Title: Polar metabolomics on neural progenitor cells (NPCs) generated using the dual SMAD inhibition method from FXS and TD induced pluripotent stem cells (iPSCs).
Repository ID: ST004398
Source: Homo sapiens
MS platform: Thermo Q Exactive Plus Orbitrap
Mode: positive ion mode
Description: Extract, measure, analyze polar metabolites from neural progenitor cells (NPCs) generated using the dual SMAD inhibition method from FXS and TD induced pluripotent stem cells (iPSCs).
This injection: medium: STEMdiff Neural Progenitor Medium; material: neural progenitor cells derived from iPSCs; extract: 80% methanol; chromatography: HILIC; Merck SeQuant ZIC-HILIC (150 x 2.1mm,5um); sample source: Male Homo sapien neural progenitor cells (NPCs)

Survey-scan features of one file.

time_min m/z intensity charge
12.20 143.049 4.8e4 -
12.20 100.025 4.7e4 -
12.20 271.227 4.2e4 -
12.20 169.086 3.6e4 -
12.20 278.910 3.2e4 -
12.22 203.007 4.4e5 -
12.22 120.973 9.1e4 -
12.22 115.051 4.4e4 -
12.22 267.159 4.3e4 -
12.24 167.082 7.2e4 -
12.24 124.112 5.2e4 -
12.24 219.983 5.1e4 -
12.24 302.966 5.0e4 -
12.24 107.086 4.2e4 -
12.24 243.178 3.8e4 -
12.27 220.925 2.5e5 -
12.27 186.124 7.6e4 -
12.29 201.973 2.1e5 -
12.29 137.065 2.1e5 -
12.29 217.950 9.6e4 -
12.29 222.920 9.0e4 -
12.29 183.975 8.0e4 -
12.29 117.066 6.3e4 -
12.29 141.091 4.8e4 -
12.32 138.068 2.2e5 -
12.32 186.912 7.8e4 -
12.32 242.907 7.4e4 -
12.32 227.200 6.6e4 -
12.32 201.123 5.4e4 -
12.32 198.001 5.3e4 -
12.32 120.102 5.3e4 -
12.32 284.295 4.1e4 -
12.32 115.054 3.6e4 -
12.34 128.954 4.2e5 -
12.34 144.927 1.2e5 -
12.34 487.213 1.1e5 -
12.34 215.154 5.0e4 -
12.34 137.984 4.9e4 -
12.34 236.164 4.5e4 -
12.34 119.040 3.9e4 -
12.36 325.160 3.3e5 -
12.36 122.007 1.4e5 -
12.36 233.149 1.3e5 -
12.36 347.142 8.6e4 -
12.36 242.999 8.3e4 -
12.36 340.884 7.3e4 -
12.36 180.904 7.1e4 -
12.36 245.136 6.3e4 -
12.36 127.050 5.0e4 -
12.36 244.033 4.8e4 -
12.36 213.185 4.7e4 -
12.36 197.154 4.6e4 -
12.36 121.101 4.2e4 -
12.36 380.894 3.2e4 -
12.39 137.067 1.8e5 -
12.39 241.216 5.2e4 -
12.39 97.085 5.0e4 -
12.39 95.050 4.6e4 -
12.39 152.107 4.2e4 -
12.39 167.118 4.1e4 -
12.41 139.075 1.0e5 -
12.41 137.055 7.9e4 -
12.41 255.097 6.2e4 -
12.41 165.071 4.1e4 -
12.41 114.128 4.1e4 -
12.44 94.066 1.5e5 -
12.44 187.181 5.9e4 -
12.44 289.053 5.8e4 -
12.44 362.211 4.4e4 -
12.44 207.138 4.2e4 -
12.46 138.068 1.3e5 -
12.46 289.041 6.8e4 -
12.46 137.087 6.3e4 -
12.46 159.100 4.6e4 -
12.46 251.185 4.6e4 -
12.46 475.053 4.2e4 -
12.46 96.056 3.9e4 -
12.46 236.149 3.8e4 -
12.48 203.223 7.3e4 -
12.48 143.118 5.4e4 -
12.48 175.131 3.9e4 -
12.51 147.106 1.0e5 -
12.51 165.077 3.8e4 -
12.53 407.054 1.4e5 -
12.53 464.004 9.3e4 -
12.53 192.106 7.0e4 -
12.53 486.000 5.9e4 -
12.53 113.060 4.6e4 -
12.53 140.071 4.2e4 -
12.55 79.022 3.0e5 -
12.55 147.107 1.5e5 -
12.55 147.119 1.2e5 -
12.55 442.023 1.1e5 -
12.55 382.014 1.0e5 -
12.55 130.081 8.0e4 -
12.55 73.902 7.3e4 -
12.55 448.290 6.1e4 -
12.55 285.200 5.8e4 -
12.55 187.108 5.7e4 -
12.55 130.106 5.5e4 -
12.55 185.117 5.4e4 -
12.55 284.961 5.1e4 -
12.55 142.142 4.9e4 -
12.55 166.123 4.6e4 -
12.55 228.196 3.9e4 -
12.58 687.111 4.0e5 1
12.58 385.072 3.0e5 1
12.58 401.050 8.0e4 -
12.58 400.054 7.7e4 -
12.58 222.040 6.4e4 -
12.58 124.053 5.9e4 -
12.58 105.034 5.9e4 -
12.58 194.154 5.6e4 -
12.58 188.129 5.5e4 -
12.58 85.065 5.1e4 -
12.58 197.117 4.7e4 -
12.58 368.221 4.7e4 -
12.60 286.056 6.5e5 1
12.60 258.061 3.8e5 -
12.60 212.055 3.5e5 1
12.60 709.092 1.0e5 -
12.60 660.173 7.4e4 -
12.60 421.181 6.7e4 -
12.60 492.182 6.4e4 -
12.60 190.050 5.9e4 -
12.60 82.066 5.8e4 -
12.60 80.519 5.8e4 -
12.60 164.082 5.6e4 -
12.60 213.185 5.1e4 -
12.60 186.222 4.9e4 -
12.60 223.075 4.8e4 -
12.60 251.070 4.6e4 -
12.60 213.094 4.1e4 -
12.63 96.081 5.2e5 -
12.63 194.045 3.9e5 -
12.63 425.140 1.3e5 -
12.63 240.050 1.2e5 -
12.63 811.221 8.3e4 -
12.63 681.097 7.8e4 -
12.63 122.060 5.6e4 -
12.63 176.034 5.1e4 -
12.63 395.166 5.1e4 -
12.63 199.170 4.7e4 -
12.65 129.102 6.2e5 -
12.65 366.040 5.7e5 1
12.65 173.128 2.6e5 1
12.65 148.110 1.9e5 -
12.65 555.147 1.4e5 -
12.65 490.151 1.0e5 -
12.65 156.150 6.7e4 -
12.65 422.036 6.4e4 -
12.65 135.081 5.9e4 -
12.65 111.044 5.8e4 -
12.65 429.036 5.7e4 -
12.65 123.081 5.6e4 -
12.65 121.076 5.4e4 -
12.65 388.181 4.6e4 -
12.65 170.093 4.1e4 -
12.67 464.019 1.0e5 -
12.67 147.117 9.8e4 -
12.67 162.076 6.7e4 -
12.67 200.165 5.6e4 -
12.67 148.119 4.8e4 -
12.67 193.143 4.6e4 -
12.67 119.040 4.4e4 -
12.67 303.214 3.9e4 -
12.70 358.200 2.0e5 -
12.70 388.022 1.3e5 -
12.70 251.135 8.3e4 -
12.70 377.229 5.1e4 -
12.70 512.133 4.8e4 -
12.70 190.126 4.6e4 -
12.70 97.085 3.9e4 -
12.72 210.109 1.3e5 -
12.72 250.051 9.2e4 -
12.72 284.295 4.9e4 -
12.72 108.081 4.5e4 -
12.72 185.129 3.6e4 -
12.75 225.196 5.2e4 -
12.75 186.149 4.6e4 -
12.75 125.096 3.5e4 -
12.77 267.059 1.0e5 -
12.77 311.035 6.2e4 -
12.77 273.189 5.3e4 -
12.77 201.123 4.6e4 -
12.77 221.149 4.3e4 -
12.77 185.154 4.1e4 -
12.77 254.175 4.1e4 -
12.79 169.095 5.6e5 -
12.79 191.077 3.9e5 -
12.79 209.075 1.5e5 -
12.79 231.069 8.2e4 -
12.79 289.041 8.1e4 -
12.79 249.067 7.2e4 -
12.79 114.128 5.1e4 -
12.82 289.053 7.6e4 -
12.82 362.985 6.4e4 -
12.82 143.049 4.8e4 -
12.82 154.123 4.1e4 -
12.84 210.149 5.1e4 -
12.84 164.093 5.0e4 -
12.84 204.008 4.9e4 -
12.84 158.922 4.3e4 -
12.84 311.023 3.9e4 -
12.87 100.025 5.2e4 -
12.87 278.211 3.6e4 -
12.89 180.904 6.2e4 -
12.89 134.071 5.6e4 -
12.89 165.070 3.7e4 -
12.89 250.201 3.5e4 -
12.91 262.907 1.3e5 -
12.91 70.066 7.8e4 -
12.91 222.921 6.2e4 -
12.91 300.983 5.8e4 -
12.91 169.122 5.5e4 -
12.91 205.004 5.5e4 -
12.91 162.076 5.1e4 -
12.91 303.921 4.6e4 -
12.94 238.180 5.3e4 -
12.94 242.907 5.0e4 -
12.94 308.218 4.4e4 -
12.96 508.003 4.9e4 -
12.96 168.102 4.6e4 -
12.96 137.984 4.5e4 -
12.96 194.125 4.1e4 -
12.96 127.050 3.7e4 -
12.98 175.094 2.0e5 -
12.98 70.065 1.0e5 -
12.98 142.026 5.8e4 -
12.98 153.077 5.7e4 -
12.98 137.107 5.3e4 -
12.98 127.075 4.5e4 -
12.98 183.149 4.3e4 -
12.98 138.103 4.1e4 -
12.98 169.086 3.6e4 -
13.01 175.105 1.4e5 -
13.01 267.159 5.4e4 -
13.01 194.154 5.3e4 -
13.01 124.112 4.7e4 -
13.03 245.136 1.3e5 -
13.03 175.044 1.1e5 -
13.03 144.077 5.5e4 -
13.03 113.060 5.4e4 -
13.03 108.081 5.3e4 -
13.03 228.196 4.7e4 -
13.06 175.142 2.4e5 -
13.06 179.090 1.7e5 -
13.06 182.118 5.6e4 -
13.06 417.376 5.1e4 -
13.06 197.129 4.7e4 -
13.06 160.181 4.6e4 -
13.06 165.102 4.5e4 -
13.06 186.008 4.3e4 -
13.06 82.066 4.1e4 -
13.08 295.078 1.6e5 -
13.08 268.212 1.4e5 -
13.08 108.056 8.9e4 -
13.08 259.075 8.7e4 -
13.08 226.123 7.1e4 -
13.08 150.027 5.3e4 -
13.08 271.227 5.0e4 -
13.08 122.060 5.0e4 -
13.08 181.097 4.4e4 -
13.08 184.133 4.3e4 -
13.08 142.142 4.0e4 -
13.08 164.070 3.8e4 -
13.10 349.230 4.8e5 1
13.10 237.081 2.1e5 -
13.10 201.135 1.2e5 -
13.10 491.172 6.6e4 -
13.10 180.074 6.1e4 -
13.10 436.342 5.9e4 -
13.10 97.065 5.8e4 -
13.10 168.077 4.9e4 -
13.10 213.094 4.1e4 -
13.10 165.071 3.6e4 -
13.13 87.092 6.6e5 -
13.13 219.083 5.5e5 -
13.13 371.212 4.3e5 -
13.13 238.115 4.2e5 -
13.13 317.059 2.0e5 -
13.13 393.194 1.1e5 -
13.13 254.092 1.1e5 -
13.13 371.200 8.7e4 -
13.13 241.065 6.3e4 -
13.13 333.033 4.3e4 -
13.13 202.144 4.3e4 -
13.15 386.206 5.8e5 1
13.15 83.061 5.2e5 -
13.15 175.096 1.9e5 -
13.15 175.134 1.6e5 -
13.15 175.149 1.3e5 -
13.15 175.145 1.2e5 -
13.15 173.998 1.1e5 -
13.15 295.065 1.0e5 -
13.15 317.047 9.7e4 -
13.15 240.112 9.0e4 -
13.15 339.041 7.8e4 -
13.15 126.128 5.9e4 -
13.15 313.075 5.7e4 -
13.17 213.075 1.8e5 -
13.17 157.108 1.6e5 -
13.17 177.126 9.0e4 -
13.17 131.129 6.7e4 -
13.17 373.055 6.3e4 -
13.17 121.076 5.0e4 -
13.17 185.128 4.1e4 -
13.17 150.103 3.7e4 -
13.20 175.129 3.9e5 -
13.20 175.193 1.2e5 -
13.20 220.112 1.1e5 -
13.20 131.101 5.1e4 -
13.20 153.066 5.0e4 -
13.20 97.085 3.5e4 -
13.22 175.136 1.3e5 -
13.22 175.102 1.0e5 -
13.22 235.057 7.8e4 -
13.22 99.044 5.1e4 -
13.25 175.113 6.0e5 -
13.25 70.066 1.1e5 -
13.25 253.096 7.4e4 -
13.25 251.185 5.4e4 -
13.25 190.050 5.2e4 -
13.25 183.975 5.2e4 -
13.27 125.060 5.7e4 -
13.27 297.242 5.4e4 -
13.27 211.169 4.4e4 -
13.27 169.122 4.4e4 -
13.27 256.263 3.9e4 -
13.27 255.232 3.9e4 -
13.29 96.081 5.6e5 -
13.29 175.140 1.5e5 -
13.29 188.129 5.1e4 -
13.29 204.008 4.7e4 -
13.32 184.133 5.5e4 -
13.32 273.189 5.0e4 -
13.34 127.076 5.9e4 -
13.34 241.179 4.6e4 -
13.34 159.100 4.2e4 -
13.34 103.051 3.2e4 -
13.36 175.098 1.5e5 -
13.36 215.154 9.9e4 -
13.36 245.136 9.0e4 -
13.36 157.080 7.9e4 -
13.36 300.891 6.8e4 -
13.36 232.169 5.6e4 -
13.36 164.070 3.7e4 -
13.39 175.091 1.3e5 -
13.39 216.123 4.2e4 -
13.41 152.107 5.1e4 -
13.41 83.050 3.7e4 -
13.44 74.061 6.5e5 -
13.44 203.007 3.7e5 -
13.44 186.149 5.7e4 -
13.44 229.236 3.9e4 -
13.44 138.103 3.7e4 -
13.44 88.096 3.7e4 -
13.46 120.089 5.3e4 -
13.46 127.050 5.1e4 -
13.46 167.082 5.0e4 -
13.46 188.092 5.0e4 -
13.46 238.180 4.4e4 -
13.46 373.322 3.9e4 -
13.51 130.123 5.1e4 -
13.51 123.051 4.2e4 -
13.51 196.126 4.2e4 -
13.53 201.973 1.8e5 -
13.53 325.143 4.6e4 -
13.53 238.167 3.8e4 -
13.56 158.922 5.4e4 -
13.56 236.164 5.4e4 -
13.56 197.128 5.0e4 -
13.56 97.085 4.6e4 -
13.56 181.097 4.5e4 -
13.56 125.060 4.1e4 -
13.58 205.004 6.5e4 -
13.58 106.087 5.1e4 -
13.58 166.123 5.0e4 -
13.58 95.050 4.9e4 -
13.58 269.247 4.8e4 -
13.58 82.066 4.6e4 -
13.58 142.142 4.0e4 -
13.58 176.093 3.7e4 -
13.58 75.094 3.6e4 -
13.60 330.073 4.2e4 -
13.60 258.170 4.1e4 -
13.63 242.999 7.4e4 -
13.65 164.107 5.3e4 -
13.65 302.966 4.7e4 -
13.65 202.144 4.3e4 -
13.65 125.096 3.8e4 -
13.68 121.101 4.6e4 -
13.68 171.138 4.1e4 -
13.68 137.107 3.8e4 -
13.68 199.133 3.7e4 -
13.70 245.136 8.6e4 -
13.70 159.100 3.9e4 -
13.70 337.934 3.6e4 -
13.70 191.092 3.4e4 -
13.72 252.163 5.3e4 -
